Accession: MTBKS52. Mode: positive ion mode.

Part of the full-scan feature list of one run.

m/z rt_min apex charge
480.450 14.58 3.0e1 -
510.497 14.58 2.7e1 -
540.548 14.58 1.8e1 -
574.526 14.58 1.4e1 -
524.505 14.58 1.3e1 -
965.531 14.58 1.2e1 -
313.264 14.59 4.3e1 -
590.555 14.59 2.0e1 -
542.192 14.59 1.9e1 -
521.476 14.59 1.2e1 -
143.063 14.59 9.1e0 -
157.081 14.60 2.7e1 -
628.573 14.60 1.4e1 -
553.527 14.60 1.4e1 -
476.408 14.60 1.3e1 -
570.583 14.60 1.2e1 -
101.068 14.60 3.0e1 -
112.517 14.60 3.0e1 -
466.425 14.60 2.8e1 -
271.089 14.60 2.6e1 -
576.528 14.60 2.2e1 -
224.984 14.60 1.2e1 -
117.958 14.60 1.0e1 -
256.258 14.62 3.1e1 -
582.583 14.62 2.2e1 -
532.491 14.62 2.0e1 -
241.882 14.62 2.0e1 -
632.606 14.62 1.4e1 -
506.253 14.63 5.4e1 -
467.262 14.63 2.3e1 -
498.498 14.63 1.5e1 -
688.651 14.63 1.2e1 -
520.475 14.64 3.1e1 -
145.952 14.64 2.6e1 -
578.561 14.64 2.1e1 -
113.960 14.64 1.2e1 -
674.624 14.64 1.2e1 -
504.451 14.65 2.3e1 1
597.638 14.65 1.2e1 -
519.457 14.65 1.2e1 -
114.074 14.65 9.1e0 -
484.475 14.65 1.6e1 -
565.541 14.65 1.2e1 -
647.622 14.65 1.1e1 -
526.533 14.66 1.9e1 -
101.507 14.66 1.5e1 -
354.926 14.66 9.1e0 -
706.710 14.66 9.0e0 -
270.092 14.67 4.9e1 2
618.596 14.67 2.2e1 -
530.472 14.67 2.0e1 -
110.017 14.67 1.7e1 -
507.454 14.67 1.6e1 -
670.601 14.67 1.2e1 -
438.391 14.67 1.1e1 -
141.980 14.68 5.1e1 -
648.638 14.68 2.0e1 -
470.467 14.68 1.9e1 -
158.964 14.68 1.8e1 -
537.175 14.68 1.7e1 -
100.957 14.68 1.3e1 -
271.594 14.68 1.1e1 -
466.434 14.69 2.9e1 -
638.306 14.69 2.4e1 -
634.622 14.69 2.3e1 -
551.536 14.69 1.8e1 -
664.648 14.69 1.4e1 -
654.322 14.69 1.3e1 -
302.982 14.69 1.3e1 -
622.620 14.70 2.9e1 -
580.571 14.70 2.8e1 -
726.462 14.70 2.2e1 -
602.557 14.70 2.1e1 -
516.448 14.70 1.6e1 -
731.428 14.71 4.4e1 -
594.598 14.71 3.6e1 -
536.509 14.71 3.5e1 -
534.488 14.71 2.6e1 -
144.979 14.71 2.5e1 -
646.626 14.71 2.2e1 -
498.491 14.71 2.0e1 -
452.409 14.71 1.6e1 -
490.436 14.71 1.6e1 -
616.404 14.71 9.1e0 -
145.958 14.71 3.0e1 -
449.255 14.71 1.6e1 -
537.502 14.71 1.5e1 -
580.208 14.71 1.2e1 -
506.469 14.72 3.0e1 -
604.551 14.72 2.5e1 -
154.960 14.72 1.3e1 -
244.884 14.72 1.3e1 -
572.508 14.73 1.7e1 -
726.452 14.73 1.0e1 -
531.370 14.73 1.0e1 -
707.487 14.73 9.3e0 -
245.878 14.74 2.9e1 -
576.543 14.74 2.4e1 -
241.884 14.74 2.2e1 -
624.638 14.74 2.1e1 -
658.610 14.74 2.0e1 -
442.430 14.74 1.3e1 -
561.523 14.74 1.2e1 -
143.063 14.74 8.1e0 -
528.225 14.74 8.1e0 -
538.526 14.75 3.1e1 -
497.485 14.75 1.5e1 -
256.908 14.75 1.0e1 -
223.985 14.76 4.9e1 -
686.632 14.76 1.5e1 -
637.634 14.76 1.2e1 -
182.961 14.76 5.9e1 -
138.973 14.76 2.5e1 -
520.480 14.77 3.4e1 -
313.273 14.77 3.3e1 -
588.548 14.77 2.0e1 -
467.255 14.77 1.5e1 -
576.548 14.78 3.0e1 -
590.566 14.78 2.6e1 -
525.503 14.78 1.6e1 -
583.590 14.79 1.0e1 -
592.559 14.80 2.6e1 -
456.448 14.80 1.5e1 -
125.966 14.80 1.2e1 -
601.547 14.80 1.2e1 -
564.539 14.81 4.1e1 -
594.585 14.81 3.5e1 -
490.434 14.81 1.6e1 -
114.017 14.81 1.3e1 -
112.960 14.81 1.1e1 -
495.477 14.82 2.6e1 -
605.579 14.82 1.6e1 -
600.537 14.82 1.5e1 -
453.781 14.82 1.1e1 -
541.178 14.83 2.3e1 -
456.459 14.83 1.6e1 -
600.407 14.83 9.4e0 -
606.591 14.84 3.6e1 -
492.459 14.84 3.1e1 -
567.551 14.84 1.9e1 -
524.502 14.85 4.2e1 -
560.512 14.85 3.0e1 -
468.456 14.85 2.8e1 -
674.639 14.85 1.7e1 -
660.636 14.86 2.1e1 -
523.498 14.86 1.9e1 -
552.551 14.87 4.5e1 -
558.489 14.87 2.7e1 -
530.460 14.87 2.1e1 -
101.006 14.87 1.5e1 -
117.959 14.87 1.3e1 -
482.464 14.87 3.7e1 -
562.522 14.87 3.6e1 -
636.634 14.87 3.0e1 -
478.436 14.87 2.8e1 -
662.643 14.87 2.0e1 -
661.612 14.87 9.1e0 -
484.480 14.88 2.6e1 -
525.511 14.88 2.1e1 -
595.595 14.88 1.7e1 -
428.420 14.88 8.3e0 -
564.545 14.89 4.1e1 -
532.476 14.89 3.7e1 -
593.583 14.89 2.3e1 -
688.652 14.89 1.4e1 -
665.696 14.89 1.2e1 -
183.960 14.89 1.2e1 -
141.983 14.90 6.2e1 -
494.466 14.90 4.5e1 -
632.606 14.90 3.6e1 -
630.593 14.90 2.4e1 -
619.592 14.90 2.1e1 -
647.619 14.90 1.6e1 -
137.960 14.90 1.0e1 -
103.962 14.90 9.1e0 -
578.188 14.90 8.1e0 -
522.499 14.91 4.8e1 -
550.519 14.91 4.3e1 -
496.475 14.91 3.6e1 -
646.625 14.91 2.7e1 -
609.610 14.91 2.5e1 -
567.568 14.91 2.1e1 -
623.621 14.91 1.7e1 -
656.595 14.91 1.6e1 -
156.987 14.91 1.4e1 -
507.265 14.92 5.4e1 -
282.276 14.92 5.1e1 -
602.562 14.92 3.1e1 -
658.628 14.92 1.9e1 1
620.607 14.93 3.7e1 -
594.577 14.93 3.5e1 -
568.572 14.93 2.8e1 -
507.469 14.93 2.3e1 -
481.462 14.93 1.3e1 -
597.600 14.93 1.1e1 -
580.567 14.93 4.3e1 -
566.549 14.93 4.1e1 -
518.468 14.93 3.5e1 -
245.881 14.93 3.3e1 -
244.887 14.93 1.4e1 -
570.496 14.93 1.3e1 -
520.484 14.94 4.6e1 -
633.608 14.94 1.8e1 -
573.505 14.94 1.1e1 -
186.147 14.94 9.1e0 -
510.497 14.95 4.5e1 -
536.517 14.95 4.2e1 -
648.629 14.95 3.0e1 -
588.543 14.95 3.0e1 -
466.434 14.95 2.8e1 -
101.507 14.95 2.3e1 -
511.506 14.95 2.0e1 -
647.424 14.95 1.4e1 -
223.983 14.96 4.5e1 -
115.964 14.96 4.1e1 -
608.599 14.96 4.0e1 -
618.591 14.96 3.9e1 -
636.627 14.96 3.4e1 -
468.452 14.96 3.3e1 -
596.591 14.96 3.0e1 -
495.465 14.96 2.4e1 -
676.672 14.96 2.0e1 -
690.685 14.96 1.8e1 -
506.463 14.97 4.9e1 -
496.487 14.97 4.3e1 -
480.453 14.97 2.9e1 -
493.451 14.97 1.6e1 -
467.449 14.97 9.1e0 -
595.596 14.98 2.1e1 -
631.587 14.98 1.4e1 -
550.527 14.98 4.3e1 -
568.561 14.98 4.1e1 -
101.009 14.98 2.8e1 -
494.799 14.98 1.8e1 -
427.251 14.98 1.6e1 -
559.496 14.98 1.2e1 -
186.981 14.99 4.9e1 -
145.954 14.99 4.9e1 -
650.649 14.99 3.0e1 -
567.553 14.99 3.0e1 -
579.565 14.99 2.3e1 -
452.410 14.99 2.1e1 -
556.571 14.99 1.7e1 -
634.611 15.00 4.4e1 -
494.461 15.00 4.4e1 -
608.613 15.00 4.3e1 -
565.538 15.00 2.6e1 -
138.972 15.00 2.6e1 -
549.524 15.00 2.5e1 -
586.520 15.00 2.5e1 -
470.456 15.00 2.3e1 -
561.510 15.00 2.2e1 -
103.956 15.00 1.3e1 -
592.571 15.01 4.2e1 -
580.581 15.01 3.7e1 1
492.453 15.01 2.9e1 -
525.511 15.01 2.6e1 -
672.637 15.01 2.1e1 -
605.568 15.01 2.1e1 -
600.533 15.01 2.0e1 -
440.411 15.01 1.6e1 -
465.246 15.01 1.5e1 -
464.421 15.01 1.2e1 -
596.604 15.02 4.2e1 -
518.463 15.02 3.3e1 -
616.585 15.02 3.1e1 -
628.571 15.02 2.3e1 -
100.954 15.02 2.2e1 -
313.904 15.02 1.9e1 -
154.965 15.02 1.5e1 -
442.432 15.02 1.4e1 -
100.009 15.03 3.8e1 -
497.497 15.03 2.2e1 -
504.454 15.03 2.1e1 -
167.980 15.03 1.6e1 -
545.487 15.03 1.5e1 -
829.509 15.03 1.0e1 -
606.587 15.04 5.3e1 -
620.601 15.04 4.8e1 -
604.576 15.04 4.4e1 -
482.468 15.04 4.4e1 -
610.626 15.04 3.3e1 -
542.454 15.04 1.7e1 -
103.961 15.04 1.6e1 -
125.966 15.04 1.4e1 -
829.495 15.04 1.2e1 -
540.540 15.04 4.7e1 -
562.532 15.04 4.7e1 -
554.567 15.04 3.7e1 -
660.640 15.04 3.4e1 -
553.548 15.04 2.4e1 -
594.585 15.05 4.7e1 -
512.500 15.05 4.5e1 -
165.991 15.05 4.1e1 -
574.520 15.05 3.8e1 -
579.553 15.05 2.7e1 -
521.490 15.05 2.6e1 -
137.964 15.05 2.2e1 -
638.664 15.05 2.0e1 -
569.563 15.05 2.0e1 -
598.432 15.05 1.8e1 -
490.431 15.05 1.8e1 -
653.636 15.05 1.7e1 -
546.490 15.06 4.7e1 -
570.598 15.06 2.3e1 -
692.667 15.06 1.9e1 -
186.981 15.07 6.0e1 -
636.637 15.07 4.2e1 -
614.546 15.07 2.5e1 -
551.536 15.07 2.5e1 -
494.469 15.08 4.8e1 -
592.579 15.08 4.7e1 1
646.619 15.08 4.4e1 -
157.080 15.08 4.4e1 -
102.506 15.08 1.7e1 -
529.239 15.08 1.1e1 -
605.579 15.09 2.5e1 -
678.674 15.09 2.4e1 -
609.615 15.09 2.4e1 -
223.987 15.09 6.4e1 -
620.610 15.09 5.5e1 -
735.453 15.09 3.2e1 -
630.578 15.09 2.8e1 -
478.435 15.09 2.5e1 -
509.493 15.09 2.4e1 -
154.967 15.09 1.9e1 -
113.513 15.09 1.1e1 -
712.667 15.09 1.1e1 -
650.635 15.10 4.1e1 -
100.957 15.10 2.3e1 -
591.557 15.10 2.3e1 -
634.624 15.11 4.7e1 -
532.487 15.11 4.4e1 -
507.263 15.11 4.3e1 -
110.017 15.11 3.5e1 -
570.500 15.11 3.0e1 -
635.637 15.11 2.1e1 -
622.619 15.12 4.3e1 -
596.601 15.12 3.8e1 1
468.444 15.12 3.4e1 -
245.882 15.12 3.1e1 -
539.527 15.12 2.7e1 -
504.449 15.12 2.7e1 -
541.540 15.12 2.1e1 -
673.653 15.12 1.5e1 -
124.966 15.12 1.4e1 -
440.410 15.12 1.1e1 -
172.981 15.12 1.0e1 -
508.489 15.13 6.1e1 -
144.983 15.13 5.8e1 -
494.464 15.13 5.3e1 -
608.596 15.13 5.0e1 -
560.508 15.13 4.8e1 -
618.596 15.13 4.6e1 -
551.545 15.13 2.7e1 -
554.430 15.13 2.6e1 -
573.506 15.13 2.0e1 -
154.972 15.13 1.8e1 -
496.484 15.14 5.2e1 -
482.466 15.14 5.0e1 -
610.597 15.14 4.4e1 -
559.375 15.14 2.7e1 -
619.591 15.14 2.5e1 -
678.665 15.14 2.3e1 -
511.508 15.14 2.3e1 -
167.984 15.14 1.7e1 -
587.529 15.14 1.7e1 -
645.602 15.14 1.6e1 -
109.519 15.14 9.1e0 -
492.449 15.15 3.7e1 -
284.911 15.15 3.4e1 -
628.581 15.15 3.0e1 -
639.642 15.15 1.3e1 -
687.656 15.15 1.1e1 -
147.953 15.15 1.0e1 -
186.977 15.15 6.4e1 -
660.630 15.15 3.2e1 -
615.561 15.15 1.9e1 -
442.431 15.15 1.5e1 -
505.450 15.15 1.3e1 -
145.956 15.16 6.3e1 -
506.472 15.16 5.8e1 -
574.524 15.16 5.7e1 -
604.578 15.16 4.6e1 -
518.466 15.16 3.8e1 -
513.508 15.16 2.2e1 -
302.890 15.16 1.9e1 -
481.455 15.16 1.6e1 -
669.605 15.16 1.0e1 -
540.546 15.17 5.2e1 -
549.520 15.17 4.3e1 -
642.585 15.17 2.9e1 -
544.478 15.17 2.9e1 -
313.900 15.17 2.4e1 -
101.964 15.17 2.2e1 -
617.569 15.17 1.8e1 -
183.968 15.17 1.7e1 -
498.500 15.18 4.2e1 -
589.543 15.18 2.4e1 -
611.627 15.18 2.3e1 -
